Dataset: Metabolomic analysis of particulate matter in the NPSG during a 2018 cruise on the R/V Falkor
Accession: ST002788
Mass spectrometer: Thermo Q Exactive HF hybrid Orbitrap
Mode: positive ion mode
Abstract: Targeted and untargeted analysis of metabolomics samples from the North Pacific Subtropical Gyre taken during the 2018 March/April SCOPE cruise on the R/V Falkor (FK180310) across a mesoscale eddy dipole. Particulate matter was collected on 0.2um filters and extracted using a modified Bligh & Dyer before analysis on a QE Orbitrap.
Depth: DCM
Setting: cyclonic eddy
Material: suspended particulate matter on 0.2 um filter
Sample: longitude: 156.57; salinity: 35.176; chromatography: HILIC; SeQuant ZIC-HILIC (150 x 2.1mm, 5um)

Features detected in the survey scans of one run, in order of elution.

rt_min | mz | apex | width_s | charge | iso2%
9.72 | 292.888 | 5.3e4 | 9 | - | -
9.72 | 152.057 | 4.6e4 | 5 | - | -
9.72 | 145.001 | 4.6e4 | 27 | - | -
9.72 | 157.939 | 4.4e4 | 16 | - | -
9.72 | 250.907 | 4.1e4 | 18 | - | -
9.74 | 148.043 | 1.4e5 | 17 | - | -
9.74 | 186.028 | 8.9e4 | 30 | - | -
9.74 | 195.069 | 6.6e4 | 12 | - | -
9.74 | 117.991 | 5.1e4 | 27 | - | -
9.74 | 158.081 | 5.0e4 | 23 | - | -
9.74 | 236.113 | 3.9e4 | 18 | - | -
9.75 | 218.139 | 2.8e5 | 28 | - | -
9.75 | 110.072 | 2.6e5 | 23 | - | -
9.75 | 161.014 | 1.6e5 | 32 | - | -
9.75 | 210.076 | 1.2e5 | 15 | - | -
9.75 | 129.066 | 1.1e5 | 17 | - | -
9.75 | 234.097 | 1.0e5 | 11 | - | -
9.75 | 99.980 | 7.8e4 | 24 | - | -
9.75 | 80.948 | 6.3e4 | 22 | - | -
9.75 | 75.100 | 3.7e4 | 12 | - | -
9.75 | 107.050 | 3.4e4 | 6 | - | -
9.77 | 250.129 | 1.4e5 | 58 | - | -
9.77 | 132.066 | 1.3e5 | 19 | - | -
9.77 | 198.997 | 1.3e5 | 19 | - | -
9.77 | 95.061 | 1.0e5 | 63 | - | -
9.77 | 294.155 | 8.7e4 | 32 | - | -
9.77 | 188.092 | 7.2e4 | 29 | - | -
9.77 | 200.994 | 7.1e4 | 15 | - | -
9.77 | 214.975 | 5.4e4 | 12 | - | -
9.77 | 84.056 | 5.1e4 | 7 | - | -
9.77 | 102.128 | 4.6e4 | 33 | - | -
9.77 | 152.082 | 4.4e4 | 6 | - | -
9.80 | 230.139 | 1.0e5 | 195 | - | -
9.80 | 224.092 | 6.6e4 | 21 | - | -
9.80 | 184.097 | 4.0e4 | 9 | - | -
9.80 | 144.004 | 3.6e4 | 28 | - | -
9.80 | 114.055 | 3.6e4 | 6 | - | -
9.81 | 154.086 | 8.7e4 | 396 | - | -
9.81 | 240.023 | 7.0e4 | 42 | - | -
9.81 | 214.107 | 6.7e4 | 41 | - | -
9.81 | 250.111 | 6.1e4 | 15 | - | -
9.81 | 226.108 | 5.1e4 | 34 | - | -
9.81 | 227.092 | 4.9e4 | 73 | - | -
9.81 | 214.144 | 4.2e4 | 27 | - | -
9.81 | 213.053 | 4.2e4 | 6 | - | -
9.81 | 140.079 | 3.8e4 | 5 | - | -
9.81 | 275.149 | 3.7e4 | 8 | - | -
9.83 | 151.112 | 1.1e5 | 471 | - | -
9.83 | 189.018 | 8.4e4 | 13 | - | -
9.83 | 309.041 | 8.0e4 | 22 | - | -
9.83 | 148.004 | 6.6e4 | 17 | - | -
9.83 | 167.049 | 5.0e4 | 10 | - | -
9.83 | 272.150 | 4.0e4 | 12 | - | -
9.84 | 155.107 | 2.2e5 | 514 | - | -
9.84 | 220.118 | 2.2e5 | 29 | - | -
9.84 | 130.047 | 2.2e5 | 16 | - | -
9.84 | 230.045 | 2.0e5 | 17 | - | -
9.84 | 211.044 | 8.9e4 | 14 | - | -
9.84 | 211.097 | 8.1e4 | 313 | - | -
9.84 | 241.107 | 7.4e4 | 302 | - | -
9.84 | 273.133 | 6.8e4 | 200 | - | -
9.84 | 192.087 | 6.2e4 | 20 | - | -
9.84 | 197.081 | 5.6e4 | 23 | - | -
9.84 | 169.986 | 4.7e4 | 8 | - | -
9.84 | 139.972 | 4.2e4 | 18 | - | -
9.84 | 232.191 | 4.1e4 | 13 | - | -
9.84 | 248.113 | 3.8e4 | 14 | - | -
9.84 | 286.165 | 3.8e4 | 6 | - | -
9.84 | 238.989 | 3.7e4 | 7 | - | -
9.84 | 262.129 | 3.6e4 | 11 | - | -
9.86 | 155.070 | 1.7e5 | 379 | - | -
9.86 | 184.109 | 8.5e4 | 14 | - | -
9.86 | 280.139 | 5.6e4 | 24 | - | -
9.86 | 253.180 | 4.7e4 | 208 | - | -
9.86 | 241.019 | 4.7e4 | 11 | - | -
9.86 | 332.075 | 3.9e4 | 18 | - | -
9.86 | 318.228 | 3.8e4 | 7 | - | -
9.86 | 348.238 | 3.7e4 | 12 | - | -
9.86 | 153.102 | 3.6e4 | 10 | - | -
9.86 | 242.021 | 3.5e4 | 8 | - | -
9.87 | 185.081 | 1.5e5 | 206 | - | -
9.87 | 181.086 | 1.3e5 | 365 | - | -
9.87 | 244.155 | 8.3e4 | 334 | - | -
9.87 | 165.128 | 5.9e4 | 210 | - | -
9.87 | 289.165 | 3.2e4 | 6 | - | -
9.89 | 211.133 | 2.6e5 | 420 | - | -
9.89 | 91.055 | 2.4e5 | 483 | - | -
9.89 | 140.047 | 2.3e5 | 14 | - | -
9.89 | 239.139 | 2.3e5 | 207 | - | -
9.89 | 210.051 | 1.9e5 | 12 | - | -
9.89 | 202.180 | 1.6e5 | 328 | - | -
9.89 | 376.233 | 1.1e5 | 191 | - | -
9.89 | 181.170 | 1.1e5 | 488 | - | -
9.89 | 121.065 | 9.4e4 | 101 | - | -
9.89 | 228.123 | 8.5e4 | 63 | - | -
9.89 | 229.107 | 7.2e4 | 303 | - | -
9.89 | 123.092 | 6.7e4 | 310 | - | -
9.89 | 257.102 | 5.6e4 | 62 | - | -
9.89 | 196.097 | 5.6e4 | 78 | - | -
9.89 | 236.149 | 5.1e4 | 152 | - | -
